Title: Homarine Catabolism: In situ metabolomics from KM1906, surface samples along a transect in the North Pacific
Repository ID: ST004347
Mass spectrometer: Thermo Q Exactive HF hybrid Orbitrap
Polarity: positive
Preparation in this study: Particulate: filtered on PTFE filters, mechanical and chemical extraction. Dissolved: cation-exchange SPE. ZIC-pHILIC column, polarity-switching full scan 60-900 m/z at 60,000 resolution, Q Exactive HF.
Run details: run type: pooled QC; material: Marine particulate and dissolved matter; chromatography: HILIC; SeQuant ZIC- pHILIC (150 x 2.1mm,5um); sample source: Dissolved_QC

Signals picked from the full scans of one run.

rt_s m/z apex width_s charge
1048 214.906 2.5e4 51 -
1048 97.051 2.3e4 6 -
1048 127.062 2.2e4 11 -
1048 246.099 2.1e4 25 -
1048 86.097 2.1e4 31 -
1048 73.040 2.1e4 23 -
1048 316.188 2.0e4 22 -
1048 202.144 1.7e4 10 -
1048 121.051 1.7e4 9 -
1049 96.056 6.6e4 19 -
1049 120.056 4.5e4 19 -
1049 208.935 2.3e4 34 -
1049 186.953 2.3e4 42 -
1049 227.249 2.2e4 27 -
1049 99.075 2.0e4 16 -
1049 280.900 1.9e4 28 -
1049 70.041 1.9e4 25 -
1049 69.045 4.6e4 16 -
1049 202.933 2.0e4 21 -
1049 179.064 2.0e4 32 -
1049 149.117 1.8e4 9 -
1049 358.202 1.8e4 15 -
1049 110.060 1.7e4 42 -
1050 367.094 8.2e4 6 -
1050 73.077 2.2e4 27 -
1050 148.112 2.0e4 33 -
1050 144.081 1.7e4 26 -
1051 104.107 1.8e4 33 -
1052 120.973 4.3e4 105 -
1052 128.082 1.7e4 13 -
1052 188.128 1.7e4 38 -
1053 175.054 2.0e4 26 -
1054 140.959 3.7e4 36 -
1054 412.889 2.6e4 21 -
1054 252.046 2.1e4 19 -
1054 122.097 1.9e4 24 -
1054 165.068 1.8e4 17 -
1054 353.936 1.7e4 12 -
1055 346.982 3.0e4 36 -
1055 315.921 2.0e4 22 -
1056 234.918 1.0e5 54 -
1056 146.980 7.2e4 274 -
1056 375.938 6.2e4 65 -
1056 220.926 4.4e4 56 -
1056 418.894 3.5e4 63 -
1056 274.910 3.1e4 59 -
1056 241.004 1.8e4 60 -
1056 279.903 1.7e4 10 -
1057 278.903 7.9e4 105 -
1057 452.881 6.9e4 30 -
1057 203.956 5.8e4 54 -
1057 142.948 5.6e4 73 -
1057 186.944 5.2e4 84 -
1057 261.121 2.1e4 64 -
1057 100.051 1.8e4 40 -
1057 107.967 1.7e4 21 -
1058 218.936 5.8e4 24 -
1058 351.938 4.6e4 58 -
1058 268.894 4.5e4 41 -
1058 277.098 2.3e4 29 -
1058 232.114 2.1e4 10 -
1058 398.914 2.0e4 13 -
1058 97.051 1.8e4 18 -
1059 297.960 4.0e4 18 -
1059 124.041 3.3e4 28 -
1059 438.843 2.5e4 40 -
1059 242.907 2.0e4 23 -
1059 103.087 1.8e4 17 -
1060 136.950 4.5e4 75 -
1061 335.978 2.3e4 31 -
1061 129.957 2.0e4 30 -
1061 233.968 1.9e4 55 -
1061 378.863 1.9e4 11 -
1061 334.090 1.8e4 12 -
1062 300.885 4.8e4 47 -
1062 356.881 2.7e4 16 -
1062 250.051 2.2e4 61 -
1062 369.135 2.0e4 31 -
1062 536.864 1.9e4 27 -
1062 274.994 1.9e4 24 -
1062 273.960 1.7e4 19 -
1062 116.053 1.7e4 28 -
1062 189.114 2.1e4 35 -
1062 138.066 1.9e4 23 -
1062 211.170 1.9e4 17 -
1063 77.039 5.8e4 12 -
1063 108.045 1.7e4 19 -
1064 106.972 1.8e4 26 -
1064 202.180 1.7e4 13 -
1066 500.805 5.2e4 21 -
1067 562.810 2.3e4 26 -
1067 544.799 1.9e4 8 -
1067 72.045 1.8e4 13 -
1067 98.061 1.8e4 33 -
1068 363.844 3.6e4 20 -
1068 289.249 2.5e4 18 -
1068 212.165 2.0e4 100 -
1068 359.872 2.0e4 20 -
1068 159.065 1.8e4 19 -
1068 358.202 1.7e4 18 -
1069 382.889 7.4e4 19 -
1069 300.844 6.6e4 21 -
1069 303.903 2.8e4 20 -
1069 91.030 2.6e4 49 -
1069 399.862 1.8e4 6 -
1069 202.144 1.7e4 8 -
1070 568.734 7.8e4 16 -
1070 520.356 3.5e4 17 -
1070 325.885 3.5e4 19 -
1070 561.783 2.3e4 12 -
1070 227.244 2.2e4 16 -
1070 97.065 2.0e4 78 -
1070 584.703 1.8e4 6 -
1071 341.862 5.3e4 20 -
1071 119.040 4.6e4 92 -
1071 619.774 2.5e4 8 -
1071 576.806 1.9e4 9 -
1072 278.862 5.9e4 16 -
1072 624.729 3.0e4 15 1
1073 776.740 8.0e4 10 -
1073 542.890 5.5e4 10 -
1073 569.828 3.8e4 13 -
1073 808.632 3.1e4 11 -
1073 516.864 2.7e4 13 -
1073 73.040 1.9e4 16 -
1073 531.886 1.8e4 7 -
1073 140.107 1.8e4 20 -
1073 257.153 1.7e4 9 -
1073 232.114 1.7e4 16 -
1074 502.787 8.1e4 11 -
1074 798.722 6.3e4 10 -
1074 771.785 5.3e4 8 -
1074 754.758 5.0e4 8 -
1074 490.894 4.8e4 18 -
1074 319.880 4.3e4 20 -
1074 788.811 3.7e4 8 -
1074 592.836 3.4e4 10 -
1074 562.721 3.0e4 14 -
1074 535.781 2.5e4 8 -
1074 581.761 2.4e4 11 -
1074 521.819 2.3e4 11 -
1074 320.929 2.1e4 15 -
1074 337.890 2.0e4 13 -
1074 178.123 2.0e4 72 -
1074 186.197 1.8e4 47 -
1074 241.004 1.7e4 10 -
1074 517.863 1.7e4 12 -
1074 536.841 1.0e5 13 -
1074 547.845 5.1e4 14 -
1074 597.792 4.6e4 12 -
1074 344.929 4.2e4 16 -
1074 602.747 4.2e4 14 -
1074 298.960 3.2e4 15 -
1074 89.035 3.0e4 18 -
1074 352.937 2.6e4 18 -
1074 258.930 2.6e4 12 -
1074 540.741 2.5e4 13 -
1074 195.122 2.2e4 37 -
1074 425.856 2.2e4 16 -
1074 556.827 2.1e4 4 -
1074 340.348 1.9e4 10 -
1074 574.826 1.7e4 11 -
1074 557.762 1.7e4 7 -
1075 285.964 7.6e4 17 -
1075 781.695 5.7e4 9 -
1075 793.767 5.3e4 8 -
1075 803.677 4.7e4 9 -
1075 603.743 3.0e4 12 -
1075 394.906 2.8e4 18 -
1075 590.716 2.4e4 19 -
1075 786.651 2.4e4 9 -
1075 759.714 2.3e4 6 -
1076 362.848 9.6e4 22 -
1076 495.849 6.0e4 20 -
1076 264.893 4.1e4 19 -
1076 366.911 3.8e4 20 -
1076 357.892 3.5e4 18 -
1076 265.177 1.8e4 13 -
1076 347.867 1.7e4 24 -
1077 286.875 2.1e4 22 -
1077 302.991 2.1e4 13 -
1078 84.064 8.1e4 115 -
1078 591.810 2.0e4 13 -
1078 416.374 1.9e4 22 -
1078 143.107 1.8e4 33 -
1078 640.757 1.8e4 8 -
1078 89.060 1.7e4 20 -
1079 347.879 9.1e4 20 -
1079 124.041 2.4e4 38 -
1080 322.826 3.9e4 20 -
1080 369.861 3.4e4 20 -
1080 480.818 3.2e4 8 -
1080 381.855 2.4e4 20 -
1080 99.075 1.7e4 22 -
1081 368.827 2.7e4 8 -
1081 640.787 2.0e4 22 -
1081 344.808 2.0e4 6 -
1081 412.817 1.9e4 12 -
1081 124.097 1.7e4 17 -
1082 384.830 4.2e4 22 -
1082 662.769 2.7e4 8 -
1083 584.791 2.7e4 14 -
1083 227.241 2.0e4 20 -
1083 358.201 1.7e4 7 -
1086 140.126 1.9e4 25 -
1088 180.045 5.9e4 223 -
1088 169.122 1.9e4 106 -
1089 395.920 2.7e4 23 -
1089 141.091 1.8e4 52 -
1089 475.110 1.7e4 17 -
1090 148.112 2.0e4 41 -
1091 397.916 2.7e4 15 -
1091 390.965 1.9e4 67 -
1091 241.004 1.7e4 15 -
1091 165.068 1.7e4 36 -
1092 214.984 2.1e4 70 -
1092 378.863 1.9e4 12 -
1093 89.060 1.7e4 39 -
1094 95.061 8.5e4 21 -
1094 85.052 6.2e4 12 -
1094 96.056 6.0e4 19 -
1094 120.056 5.9e4 12 -
1094 77.039 5.2e4 42 -
1094 69.045 4.9e4 20 -
1094 70.041 3.0e4 7 -
1094 113.046 2.4e4 19 -
1094 97.051 2.3e4 14 -
1094 135.067 2.3e4 37 -
1094 179.064 2.1e4 51 -
1094 144.081 1.9e4 19 -
1094 287.179 1.9e4 8 -
1094 120.081 1.7e4 7 -
1095 469.939 2.5e4 47 -
1095 86.097 2.4e4 15 -
1095 122.060 1.8e4 14 -
1096 96.045 6.9e4 25 -
1096 125.082 2.1e4 15 -
1096 183.102 1.9e4 39 -
1096 159.065 1.8e4 28 -
1097 84.081 1.8e4 15 -
1098 273.127 4.5e4 54 -
1099 335.979 2.0e4 54 -
1099 227.239 1.9e4 39 -
1099 151.097 1.9e4 40 -
1099 93.045 1.7e4 18 -
1100 128.082 1.7e4 23 -
1101 408.801 3.9e4 12 -
1101 387.913 2.8e4 12 -
1101 482.837 1.9e4 21 -
1102 344.893 2.2e4 127 -
1102 462.855 1.9e4 10 -
1103 334.090 2.1e4 76 -
1103 420.832 1.9e4 10 -
1103 115.076 1.7e4 45 -
1103 354.926 9.5e4 13 -
1103 386.819 7.1e4 14 -
1103 430.783 2.7e4 10 -
1103 274.937 1.9e4 48 -
1103 173.081 1.7e4 19 -
1104 359.882 6.5e4 13 -
1104 128.144 2.3e4 43 -
1104 108.081 1.8e4 40 -
1104 97.065 1.7e4 37 -
1106 212.936 2.1e4 49 -
1106 149.117 2.0e4 35 -
1106 232.114 1.9e4 10 -
1106 442.814 1.8e4 12 -
1106 299.943 1.8e4 6 -
1106 101.035 1.7e4 37 -
1106 360.906 1.7e4 6 -
1107 175.119 4.6e4 38 -
1107 105.043 3.1e4 9 -
1107 140.126 1.8e4 7 -
1108 211.097 2.3e4 51 -
1108 100.040 2.0e4 36 -
1108 360.988 1.8e4 6 -
1110 502.881 1.9e4 57 -
1110 122.060 1.8e4 20 -
1110 265.177 1.8e4 28 -
1111 200.968 2.5e4 119 -
1111 333.056 2.1e4 43 -
1111 186.197 2.0e4 46 -
1111 250.892 1.8e4 7 -
1113 419.894 1.8e4 14 -
1113 130.958 1.8e4 7 -
1115 129.077 6.6e4 248 -
1115 352.922 1.9e4 26 -
1116 187.945 2.0e4 4 -
1117 140.959 4.8e4 206 -
1117 140.021 2.4e4 102 -
1117 207.018 2.1e4 56 -
1117 188.948 1.7e4 21 -
1119 182.027 1.9e4 22 -
1119 181.123 1.9e4 81 -
1120 313.984 2.1e4 55 -
1120 275.143 1.8e4 12 -
1121 105.034 2.1e4 19 -
1121 340.882 1.7e4 14 -
1122 216.160 1.8e4 37 -
1123 369.135 1.8e4 44 -
1124 172.133 1.8e4 29 -
1125 382.877 4.8e4 23 -
1125 124.041 3.3e4 14 -
1125 338.870 2.2e4 38 -
1125 103.087 1.9e4 41 -
1125 279.903 1.8e4 21 -
1126 457.880 2.2e4 19 -
1126 362.929 1.8e4 36 -
1127 155.107 2.2e4 58 -
1127 416.374 1.7e4 23 -
1128 378.863 2.3e4 16 -
1128 198.950 1.8e4 34 -
1128 172.097 1.7e4 21 -
1130 278.903 9.2e4 196 -
1130 474.894 4.6e4 85 -
1130 280.900 2.0e4 93 -
1130 398.913 1.8e4 7 -
1130 396.917 1.0e5 141 -
1130 356.881 3.3e4 28 -
1130 479.863 2.3e4 23 -
1130 164.971 1.7e4 68 -
1130 188.128 1.7e4 34 -
1131 125.091 2.2e4 105 -
1131 369.135 1.7e4 9 -
1132 376.938 1.8e4 13 -
1133 322.911 6.0e4 154 1
1133 151.097 2.0e4 16 -
1133 174.131 1.8e4 47 -
1134 516.820 1.7e4 12 -
1137 379.901 2.0e4 25 -
1137 234.116 1.8e4 15 -
1138 178.986 2.7e4 60 -
1140 89.060 1.9e4 19 -
1140 274.937 1.8e4 32 -
1140 475.894 1.7e4 8 -
1142 188.128 1.9e4 35 -
1144 175.054 2.1e4 91 -
1144 127.087 1.7e4 56 -
1145 96.056 7.1e4 17 -
1145 97.040 6.7e4 29 -
1145 86.097 2.4e4 13 -
1145 380.900 2.1e4 56 -
1145 113.046 2.1e4 18 -
1145 106.066 2.0e4 10 -
1145 117.139 1.7e4 18 -
1145 149.117 1.7e4 23 -
1145 69.045 5.7e4 11 -
1145 120.056 4.7e4 16 -
1145 420.332 3.5e4 8 -
1145 156.991 2.6e4 21 -
1145 202.144 2.5e4 20 -
1145 287.179 2.5e4 28 -
1145 73.077 2.2e4 10 -
1145 213.278 2.1e4 65 -
1145 189.114 2.1e4 50 -
1145 369.135 1.9e4 18 -
1145 178.123 1.9e4 15 -
1145 184.920 1.7e4 6 -
1145 179.064 1.7e4 35 -
1145 117.066 1.7e4 10 -
1146 214.906 2.1e4 60 -
1147 137.082 3.8e4 88 -
1148 193.002 2.3e4 114 -
1148 103.087 2.1e4 17 -
1148 70.041 2.1e4 19 -
1148 232.114 2.0e4 40 -
1149 227.236 2.4e4 35 -
1149 198.950 2.0e4 40 -
1150 122.097 2.0e4 89 -
1150 456.883 1.9e4 19 -
1150 170.154 1.8e4 124 -
1150 292.908 1.7e4 8 -
1151 447.348 2.6e4 20 -
1151 304.900 2.6e4 65 -
1151 506.853 2.1e4 28 -
1152 124.041 2.4e4 19 -
1152 139.076 1.9e4 23 -
1154 391.961 5.2e4 131 -
1154 142.939 3.3e4 117 -
1154 228.105 2.4e4 48 -
1154 112.087 1.9e4 12 -
1154 434.870 1.8e4 23 -
1154 120.072 1.8e4 53 -
1155 482.837 2.3e4 49 -
1155 398.913 1.8e4 19 -
1155 207.018 1.7e4 33 -
1155 140.082 1.7e4 6 -
1155 233.123 1.7e4 51 -
1156 96.958 9.3e4 124 -
1157 136.950 5.4e4 86 -
1157 128.107 2.2e4 62 -
1157 502.880 2.1e4 14 -
1157 479.863 2.1e4 31 -
1157 214.255 2.0e4 11 -
1157 357.928 1.9e4 8 -
1157 211.062 1.8e4 26 -
1157 469.115 1.8e4 17 -
1157 333.056 2.4e4 41 -
1157 440.907 1.8e4 16 -
1158 173.081 1.8e4 6 -
